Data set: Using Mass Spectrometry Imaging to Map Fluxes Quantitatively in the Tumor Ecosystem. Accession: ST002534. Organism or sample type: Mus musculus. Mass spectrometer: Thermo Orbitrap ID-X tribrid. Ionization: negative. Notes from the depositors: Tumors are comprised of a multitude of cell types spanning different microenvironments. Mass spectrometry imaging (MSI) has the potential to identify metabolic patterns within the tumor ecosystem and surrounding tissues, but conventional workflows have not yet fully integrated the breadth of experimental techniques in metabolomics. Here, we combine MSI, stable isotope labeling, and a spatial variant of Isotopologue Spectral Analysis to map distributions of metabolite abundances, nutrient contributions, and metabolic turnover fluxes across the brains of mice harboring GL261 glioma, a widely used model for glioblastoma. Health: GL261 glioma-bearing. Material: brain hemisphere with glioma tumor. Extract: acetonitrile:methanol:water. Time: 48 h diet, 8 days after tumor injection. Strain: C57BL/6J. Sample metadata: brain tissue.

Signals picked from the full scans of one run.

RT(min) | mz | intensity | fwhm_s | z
4.15 | 275.100 | 1.0e5 | 12 | -
4.15 | 135.031 | 6.0e4 | 9 | -
4.15 | 276.104 | 4.2e4 | 12 | 1
4.15 | 191.020 | 4.0e4 | 33 | -
4.18 | 228.993 | 2.7e5 | 7 | -
4.18 | 303.050 | 6.2e4 | 12 | 1
4.18 | 267.070 | 6.0e4 | 14 | 1
4.18 | 272.086 | 4.1e4 | 11 | 1
4.18 | 308.067 | 4.0e4 | 11 | 1
4.20 | 134.895 | 2.4e5 | 7 | -
4.20 | 136.892 | 8.1e4 | 16 | -
4.20 | 208.986 | 6.3e4 | 12 | -
4.23 | 129.019 | 7.6e4 | 7 | -
4.23 | 173.009 | 4.6e4 | 9 | -
4.29 | 226.997 | 1.0e6 | 18 | 1
4.29 | 233.017 | 1.3e5 | 18 | -
4.29 | 208.986 | 6.2e4 | 7 | 1
4.29 | 96.970 | 4.9e4 | 18 | -
4.29 | 226.013 | 4.2e4 | 18 | -
4.32 | 129.019 | 8.4e4 | 13 | 1
4.32 | 99.009 | 4.3e4 | 21 | 1
4.42 | 148.043 | 4.2e4 | 6 | -
4.48 | 94.981 | 5.8e5 | 6 | -
4.48 | 254.015 | 1.1e5 | 27 | 1
4.48 | 94.980 | 8.1e4 | 6 | -
4.48 | 148.044 | 7.9e4 | 8 | 1
4.48 | 191.020 | 5.7e4 | 15 | -
4.48 | 172.958 | 4.6e4 | 8 | -
4.51 | 94.981 | 6.3e5 | 15 | -
4.51 | 92.034 | 1.3e5 | 13 | -
4.51 | 129.019 | 8.3e4 | 25 | -
4.51 | 154.947 | 5.3e4 | 8 | -
4.51 | 147.030 | 4.1e4 | 19 | -
4.55 | 103.040 | 2.8e5 | 23 | -
4.64 | 94.981 | 6.5e5 | 31 | -
4.64 | 242.078 | 5.0e4 | 13 | 1
4.64 | 135.029 | 4.4e4 | 10 | -
4.67 | 203.083 | 1.6e5 | 11 | 1
4.67 | 103.039 | 4.5e4 | 10 | -
4.70 | 92.035 | 1.2e5 | 10 | -
4.74 | 135.030 | 2.3e5 | 8 | 1
4.74 | 123.045 | 4.0e4 | 10 | 1
4.77 | 103.039 | 4.3e4 | 10 | -
4.87 | 92.035 | 1.1e5 | 17 | -
4.87 | 129.019 | 4.5e4 | 10 | -
4.90 | 94.981 | 6.4e5 | 29 | -
4.90 | 172.958 | 7.8e4 | 25 | -
4.93 | 76.970 | 1.9e5 | 14 | -
4.93 | 191.020 | 6.8e4 | 27 | -
4.96 | 154.947 | 8.2e4 | 27 | -
4.99 | 103.040 | 2.7e5 | 11 | -
4.99 | 166.054 | 7.9e4 | 68 | 1
4.99 | 129.019 | 6.4e4 | 38 | 1
5.03 | 114.056 | 5.4e4 | 6 | 1
5.06 | 92.035 | 1.0e5 | 11 | -
5.06 | 103.039 | 4.5e4 | 25 | -
5.12 | 251.064 | 1.3e5 | 10 | -
5.12 | 245.043 | 9.1e4 | 10 | 1
5.15 | 89.024 | 8.1e4 | 30 | -
5.15 | 248.053 | 7.0e4 | 10 | 1
5.22 | 282.084 | 5.2e4 | 11 | 1
5.25 | 154.947 | 7.7e4 | 17 | -
5.28 | 172.958 | 9.4e4 | 25 | -
5.28 | 191.020 | 7.3e4 | 22 | -
5.28 | 147.030 | 6.5e4 | 46 | 1
5.31 | 94.981 | 6.0e5 | 7 | -
5.31 | 103.040 | 2.5e5 | 13 | -
5.31 | 91.022 | 1.4e5 | 24 | -
5.31 | 175.024 | 1.1e5 | 11 | -
5.37 | 222.098 | 1.3e5 | 11 | 1
5.37 | 101.024 | 8.2e4 | 13 | 1
5.40 | 180.067 | 2.3e5 | 11 | 1
5.47 | 308.099 | 7.3e4 | 11 | 1
5.50 | 175.025 | 3.3e6 | 7 | 1
5.50 | 181.044 | 3.5e5 | 7 | -
5.50 | 174.017 | 1.6e5 | 7 | 1
5.50 | 91.022 | 1.3e5 | 13 | -
5.53 | 103.040 | 2.4e5 | 11 | -
5.53 | 92.035 | 9.5e4 | 18 | -
5.53 | 89.024 | 7.5e4 | 18 | -
5.56 | 87.009 | 1.3e5 | 13 | 1
5.58 | 175.025 | 3.8e6 | 9 | 1
5.58 | 181.045 | 5.3e5 | 11 | 1
5.58 | 178.035 | 1.2e5 | 13 | 1
5.58 | 115.004 | 7.6e4 | 13 | 1
5.58 | 180.041 | 6.1e4 | 13 | -
5.58 | 179.038 | 5.5e4 | 14 | -
5.61 | 351.057 | 2.9e5 | 11 | 1
5.61 | 357.077 | 5.3e4 | 11 | 1
5.61 | 373.039 | 5.0e4 | 13 | 1
5.61 | 359.043 | 4.6e4 | 11 | 1
5.71 | 103.040 | 2.1e5 | 11 | -
5.71 | 76.970 | 1.3e5 | 7 | -
5.77 | 103.040 | 2.5e5 | 53 | -
5.77 | 91.022 | 1.3e5 | 19 | -
5.77 | 166.054 | 5.9e4 | 13 | 1
5.83 | 94.981 | 5.2e5 | 22 | -
5.83 | 172.958 | 9.9e4 | 8 | -
5.83 | 94.980 | 9.5e4 | 6 | -
5.83 | 154.947 | 9.2e4 | 10 | -
5.83 | 191.020 | 5.9e4 | 15 | -
5.87 | 92.034 | 9.0e4 | 25 | -
5.87 | 116.928 | 5.3e4 | 11 | -
5.87 | 194.906 | 5.1e4 | 11 | -
5.90 | 147.030 | 5.4e4 | 13 | -
5.93 | 126.002 | 7.0e4 | 16 | -
5.99 | 79.957 | 9.5e5 | 5 | -
5.99 | 118.051 | 1.5e5 | 9 | -
6.02 | 78.959 | 4.0e5 | 14 | 1
6.02 | 110.985 | 2.0e5 | 14 | -
6.02 | 125.010 | 1.7e5 | 9 | 1
6.02 | 78.958 | 5.5e4 | 12 | 1
6.05 | 346.055 | 9.1e5 | 12 | 1
6.05 | 249.022 | 6.4e5 | 10 | 1
6.05 | 351.072 | 4.5e5 | 9 | 1
6.05 | 126.003 | 3.2e5 | 12 | 1
6.05 | 471.071 | 1.5e5 | 9 | 1
6.05 | 350.069 | 9.1e4 | 9 | -
6.05 | 354.082 | 8.2e4 | 9 | -
6.05 | 499.053 | 7.8e4 | 9 | 1
6.05 | 476.087 | 6.7e4 | 9 | 1
6.05 | 349.066 | 5.9e4 | 9 | -
6.05 | 125.006 | 5.0e4 | 12 | 1
6.08 | 79.957 | 1.5e6 | 9 | -
6.08 | 125.011 | 1.7e5 | 12 | 1
6.08 | 76.970 | 1.6e5 | 27 | -
6.08 | 81.953 | 7.4e4 | 9 | -
6.08 | 346.049 | 4.6e4 | 12 | 1
6.08 | 126.011 | 3.9e4 | 12 | 1
6.11 | 88.040 | 1.2e5 | 5 | -
6.11 | 171.006 | 4.7e4 | 7 | 1
6.13 | 381.111 | 6.7e4 | 7 | 1
6.13 | 384.121 | 4.8e4 | 9 | -
6.16 | 318.096 | 8.4e4 | 10 | 1
6.16 | 321.106 | 7.0e4 | 10 | 1
6.16 | 91.050 | 6.0e4 | 5 | -
6.16 | 131.065 | 5.1e4 | 5 | -
6.16 | 256.096 | 4.9e4 | 10 | 1
6.16 | 259.106 | 4.3e4 | 10 | -
6.19 | 78.959 | 3.1e5 | 7 | -
6.19 | 387.165 | 7.4e4 | 9 | 1
6.19 | 390.175 | 5.7e4 | 9 | 1
6.22 | 130.062 | 2.3e6 | 9 | 1
6.22 | 88.040 | 2.0e6 | 9 | 1
6.22 | 94.981 | 3.8e5 | 14 | -
6.22 | 91.050 | 1.6e5 | 9 | -
6.22 | 261.132 | 1.5e5 | 7 | 1
6.22 | 91.022 | 1.3e5 | 22 | -
6.22 | 112.052 | 4.3e4 | 12 | -
6.25 | 311.093 | 1.2e6 | 10 | -
6.25 | 310.090 | 7.4e5 | 10 | -
6.25 | 151.062 | 7.2e5 | 5 | 1
6.25 | 149.056 | 6.2e5 | 5 | -
6.25 | 306.077 | 5.4e5 | 10 | 1
6.25 | 309.087 | 5.2e5 | 10 | -
6.25 | 312.097 | 5.1e5 | 10 | -
6.25 | 313.100 | 3.9e5 | 10 | 1
6.25 | 130.061 | 3.3e5 | 9 | -
6.25 | 308.083 | 2.7e5 | 10 | -
6.25 | 151.061 | 1.0e5 | 7 | 1
6.25 | 149.054 | 8.8e4 | 7 | -
6.28 | 147.049 | 3.6e5 | 7 | -
6.28 | 132.048 | 6.0e4 | 5 | -
6.30 | 146.046 | 2.2e5 | 7 | 1
6.30 | 76.970 | 1.5e5 | 17 | -
6.30 | 131.045 | 9.3e4 | 5 | -
6.33 | 151.062 | 2.3e6 | 10 | 1
6.33 | 150.059 | 2.0e6 | 12 | -
6.33 | 150.058 | 2.5e5 | 14 | 1
6.33 | 132.049 | 1.2e5 | 5 | -
6.33 | 106.069 | 1.1e5 | 10 | -
6.33 | 195.080 | 7.6e4 | 10 | -
6.33 | 104.063 | 6.7e4 | 10 | -
6.33 | 193.073 | 5.7e4 | 10 | -
6.33 | 194.076 | 4.8e4 | 12 | -
6.36 | 105.066 | 1.2e5 | 12 | 1
6.36 | 130.042 | 5.7e4 | 12 | -
6.39 | 148.072 | 6.9e4 | 7 | -
6.42 | 150.078 | 2.0e5 | 5 | -
6.42 | 147.068 | 1.2e5 | 5 | -
6.42 | 145.062 | 3.9e4 | 5 | -
6.48 | 174.040 | 8.4e5 | 5 | -
6.48 | 176.046 | 2.0e5 | 12 | -
6.51 | 148.072 | 1.1e6 | 9 | 1
6.51 | 150.078 | 1.1e6 | 9 | -
6.51 | 149.075 | 9.5e5 | 9 | -
6.51 | 147.069 | 6.5e5 | 9 | -
6.51 | 146.065 | 2.5e5 | 9 | -
6.51 | 145.062 | 1.9e5 | 9 | 1
6.51 | 135.068 | 1.9e5 | 7 | -
6.51 | 92.034 | 8.2e4 | 14 | -
6.51 | 132.068 | 5.4e4 | 10 | -
6.51 | 131.065 | 5.1e4 | 9 | -
6.51 | 311.093 | 4.3e4 | 10 | -
6.54 | 178.054 | 5.3e6 | 7 | 1
6.54 | 94.981 | 5.0e5 | 24 | -
6.54 | 135.040 | 3.7e5 | 5 | -
6.54 | 103.040 | 3.1e5 | 20 | 1
6.54 | 76.970 | 2.2e5 | 15 | -
6.54 | 160.061 | 9.0e4 | 7 | -
6.54 | 96.970 | 6.1e4 | 9 | -
6.54 | 132.058 | 6.1e4 | 7 | -
6.54 | 118.033 | 5.3e4 | 12 | -
6.56 | 180.061 | 9.5e6 | 7 | 1
6.56 | 91.051 | 2.7e5 | 10 | -
6.56 | 134.064 | 1.6e5 | 12 | -
6.56 | 90.047 | 1.3e5 | 14 | -
6.56 | 106.069 | 9.1e4 | 8 | -
6.56 | 89.024 | 8.9e4 | 59 | -
6.56 | 174.038 | 8.4e4 | 19 | 1
6.56 | 89.044 | 5.0e4 | 8 | -
6.59 | 179.058 | 5.7e6 | 10 | -
6.59 | 177.051 | 2.5e6 | 8 | 1
6.59 | 176.048 | 1.4e6 | 8 | 1
6.59 | 175.044 | 7.8e5 | 12 | -
6.59 | 136.044 | 5.7e5 | 12 | -
6.59 | 135.040 | 4.6e5 | 8 | 1
6.59 | 134.037 | 3.9e5 | 10 | 1
6.59 | 177.049 | 3.3e5 | 7 | 1
6.59 | 78.959 | 3.2e5 | 15 | -
6.59 | 176.045 | 2.3e5 | 7 | 1
6.59 | 244.059 | 2.2e5 | 12 | 1
6.59 | 133.034 | 1.7e5 | 12 | -
6.59 | 130.051 | 1.4e5 | 14 | -
6.59 | 133.061 | 1.3e5 | 14 | 1
6.59 | 132.030 | 1.0e5 | 12 | -
6.59 | 175.042 | 9.9e4 | 7 | -
6.59 | 360.126 | 8.2e4 | 8 | -
6.59 | 355.109 | 7.7e4 | 10 | -
6.59 | 359.122 | 7.6e4 | 10 | -
6.59 | 358.119 | 6.9e4 | 10 | -
6.59 | 361.129 | 6.3e4 | 8 | -
6.59 | 173.495 | 6.1e4 | 12 | -
6.59 | 354.106 | 5.9e4 | 8 | -
6.59 | 78.958 | 5.7e4 | 10 | -
6.59 | 134.035 | 5.6e4 | 10 | -
6.59 | 181.062 | 5.1e4 | 14 | -
6.59 | 255.233 | 5.0e4 | 17 | 1
6.59 | 356.112 | 5.0e4 | 8 | -
6.59 | 357.116 | 4.9e4 | 10 | -
6.59 | 543.192 | 4.2e4 | 7 | 1
6.59 | 353.102 | 3.9e4 | 10 | -
6.62 | 106.069 | 1.5e5 | 7 | -
6.62 | 105.066 | 1.2e5 | 7 | -
6.62 | 104.063 | 9.7e4 | 7 | -
6.62 | 180.066 | 7.5e4 | 14 | 1
6.62 | 89.044 | 6.1e4 | 7 | -
6.62 | 174.046 | 5.7e4 | 12 | -
6.62 | 179.062 | 4.9e4 | 14 | -
6.62 | 178.059 | 4.6e4 | 14 | -
6.62 | 103.059 | 4.0e4 | 7 | -
6.62 | 180.068 | 3.9e4 | 12 | -
6.65 | 273.038 | 4.5e4 | 10 | -
6.68 | 91.051 | 2.1e5 | 7 | -
6.68 | 91.022 | 1.8e5 | 26 | -
6.68 | 178.051 | 8.6e4 | 13 | -
6.68 | 92.034 | 7.7e4 | 19 | -
6.70 | 120.029 | 2.1e5 | 7 | 1
6.70 | 96.970 | 4.4e4 | 9 | -
6.76 | 120.029 | 3.6e5 | 7 | -
6.76 | 119.026 | 2.9e5 | 9 | -
6.76 | 118.023 | 1.3e5 | 7 | -
6.76 | 120.028 | 5.8e4 | 7 | -
6.79 | 103.040 | 2.3e5 | 16 | -
6.79 | 104.035 | 1.2e5 | 9 | 1
6.79 | 135.040 | 8.0e4 | 12 | -
6.79 | 107.045 | 7.5e4 | 7 | -
6.79 | 105.038 | 5.8e4 | 5 | -
6.79 | 74.025 | 5.2e4 | 9 | -
6.79 | 106.042 | 4.1e4 | 7 | -
6.82 | 214.048 | 5.2e5 | 11 | 1
6.82 | 217.058 | 2.7e5 | 9 | 1
6.82 | 91.022 | 1.3e5 | 20 | 1
6.82 | 104.035 | 1.1e5 | 9 | -
6.82 | 323.028 | 6.7e4 | 9 | 1
6.82 | 237.061 | 5.3e4 | 9 | 1
6.82 | 331.055 | 4.0e4 | 9 | -
6.85 | 133.013 | 3.5e5 | 7 | -
6.85 | 152.046 | 2.8e5 | 7 | 1
6.85 | 234.028 | 8.1e4 | 9 | -
6.85 | 229.012 | 8.0e4 | 9 | 1
6.85 | 163.025 | 3.9e4 | 11 | -
6.88 | 94.981 | 3.7e5 | 16 | -
6.88 | 150.040 | 1.7e5 | 7 | 1
6.91 | 78.959 | 2.3e5 | 16 | -
6.91 | 149.036 | 8.8e4 | 7 | 1
6.91 | 147.030 | 4.8e4 | 11 | -
6.94 | 134.017 | 1.1e5 | 7 | 1
6.94 | 563.081 | 8.3e4 | 9 | 1
6.94 | 558.065 | 6.8e4 | 9 | 1
6.97 | 89.024 | 1.4e5 | 9 | 1
6.97 | 76.970 | 9.8e4 | 20 | -
7.00 | 133.014 | 2.1e6 | 6 | 1
7.00 | 92.035 | 6.2e4 | 17 | -
7.03 | 94.981 | 3.7e5 | 22 | -
7.03 | 103.040 | 2.2e5 | 37 | -
7.03 | 614.101 | 4.0e4 | 13 | 1
7.07 | 78.959 | 1.1e6 | 6 | 1
7.07 | 347.040 | 5.4e4 | 8 | 1
7.10 | 78.959 | 1.8e6 | 6 | 1
7.10 | 196.895 | 1.1e5 | 7 | -
7.13 | 194.946 | 4.1e5 | 6 | -
7.16 | 78.959 | 2.6e6 | 7 | 1
7.16 | 292.924 | 2.7e5 | 9 | -
7.16 | 176.936 | 2.1e5 | 9 | -
7.16 | 237.989 | 7.2e4 | 9 | 1
7.16 | 158.925 | 4.0e4 | 9 | -
7.19 | 78.959 | 2.5e6 | 7 | 1
7.19 | 140.012 | 2.6e5 | 15 | 1
7.19 | 194.944 | 5.8e4 | 18 | -
7.22 | 426.023 | 5.1e4 | 9 | 1
7.25 | 137.027 | 3.5e5 | 11 | -
7.25 | 135.020 | 2.6e5 | 6 | -
7.28 | 179.055 | 1.9e5 | 9 | -
7.31 | 136.024 | 1.0e6 | 5 | 1
7.31 | 133.014 | 2.8e5 | 7 | 1
7.31 | 196.895 | 9.3e4 | 15 | -
7.34 | 78.959 | 1.6e6 | 15 | -
7.34 | 137.027 | 1.3e6 | 11 | 1
7.34 | 135.021 | 9.5e5 | 7 | -
7.34 | 134.018 | 4.9e5 | 11 | -
7.34 | 254.913 | 5.2e4 | 9 | -
7.34 | 179.053 | 4.5e4 | 7 | -
7.34 | 236.903 | 4.3e4 | 9 | -
7.37 | 179.056 | 5.7e5 | 9 | 1
7.37 | 277.033 | 1.5e5 | 9 | 1
7.37 | 119.017 | 6.5e4 | 11 | -
7.37 | 118.014 | 5.5e4 | 11 | 1
7.40 | 96.970 | 4.5e5 | 9 | -
7.40 | 265.043 | 9.1e4 | 9 | -
7.43 | 96.969 | 3.4e5 | 7 | -
7.43 | 89.024 | 6.2e4 | 16 | -
7.50 | 445.053 | 4.0e4 | 11 | 1
7.53 | 103.040 | 2.2e5 | 11 | -
7.56 | 76.970 | 7.9e4 | 24 | -
7.56 | 92.034 | 6.2e4 | 17 | -
7.56 | 116.928 | 5.4e4 | 15 | -
7.59 | 91.022 | 1.3e5 | 30 | -
7.62 | 94.981 | 2.8e5 | 13 | -
7.72 | 103.040 | 2.4e5 | 17 | 1
7.72 | 91.022 | 1.4e5 | 6 | -
7.72 | 89.024 | 7.3e4 | 17 | -
7.75 | 362.051 | 3.3e5 | 12 | 1
7.75 | 78.959 | 2.1e5 | 15 | -
7.75 | 367.067 | 1.7e5 | 12 | 1
7.75 | 369.074 | 5.3e4 | 10 | -
7.82 | 91.022 | 1.4e5 | 6 | -
7.85 | 116.928 | 4.2e4 | 8 | -
7.88 | 103.040 | 2.4e5 | 10 | -
7.88 | 118.998 | 6.0e4 | 10 | -
7.91 | 91.022 | 1.5e5 | 10 | -
7.91 | 259.023 | 7.8e4 | 21 | 1
7.91 | 76.970 | 7.8e4 | 12 | -
7.91 | 89.024 | 7.6e4 | 13 | -
7.98 | 116.928 | 4.6e4 | 8 | -
8.01 | 76.970 | 8.0e4 | 8 | -
8.01 | 92.034 | 6.4e4 | 25 | -
8.01 | 505.989 | 4.2e4 | 10 | 1
8.04 | 94.981 | 3.2e5 | 23 | -
8.04 | 103.040 | 2.6e5 | 27 | 1
8.04 | 91.022 | 1.5e5 | 17 | 1
8.04 | 194.906 | 4.6e4 | 31 | -
8.04 | 88.988 | 4.5e4 | 15 | -
8.07 | 96.960 | 3.9e4 | 15 | -
8.14 | 303.083 | 7.8e4 | 10 | 1
8.14 | 312.114 | 5.6e4 | 10 | -
8.14 | 308.100 | 5.1e4 | 10 | 1
8.14 | 313.117 | 4.7e4 | 10 | -
8.17 | 187.996 | 5.1e4 | 10 | -
8.20 | 94.981 | 2.3e5 | 13 | -
8.20 | 156.946 | 2.3e5 | 6 | -
8.23 | 96.960 | 3.3e5 | 8 | -
8.23 | 174.953 | 6.3e4 | 27 | -
8.30 | 194.927 | 2.6e5 | 9 | -
8.33 | 272.924 | 1.9e5 | 11 | 1
8.36 | 174.957 | 1.4e6 | 21 | -
8.36 | 156.946 | 9.9e5 | 8 | 1
8.36 | 174.954 | 1.9e5 | 21 | -
8.36 | 86.975 | 5.2e4 | 11 | -
8.39 | 78.959 | 6.4e5 | 15 | -
8.42 | 350.920 | 3.8e5 | 100 | -
8.42 | 526.884 | 6.1e4 | 19 | 1
8.45 | 78.959 | 7.0e5 | 21 | 1
8.45 | 526.887 | 4.8e4 | 27 | 1
8.52 | 195.033 | 1.6e5 | 6 | 1
8.52 | 94.981 | 1.5e5 | 17 | -
8.52 | 86.975 | 4.9e4 | 33 | -
8.55 | 103.040 | 2.0e5 | 21 | -
8.55 | 196.036 | 1.9e5 | 6 | 1
8.55 | 194.030 | 1.6e5 | 6 | -
8.55 | 193.026 | 1.4e5 | 8 | 1
8.58 | 76.970 | 4.6e4 | 36 | -
8.61 | 195.033 | 3.2e5 | 11 | 1
8.61 | 197.040 | 2.3e5 | 13 | 1
8.68 | 156.946 | 7.5e5 | 10 | -
8.68 | 191.020 | 7.0e4 | 31 | -
8.77 | 78.959 | 5.0e5 | 17 | -
8.77 | 91.022 | 1.3e5 | 6 | -
8.80 | 174.957 | 1.1e6 | 33 | -
8.80 | 103.040 | 2.0e5 | 15 | 1
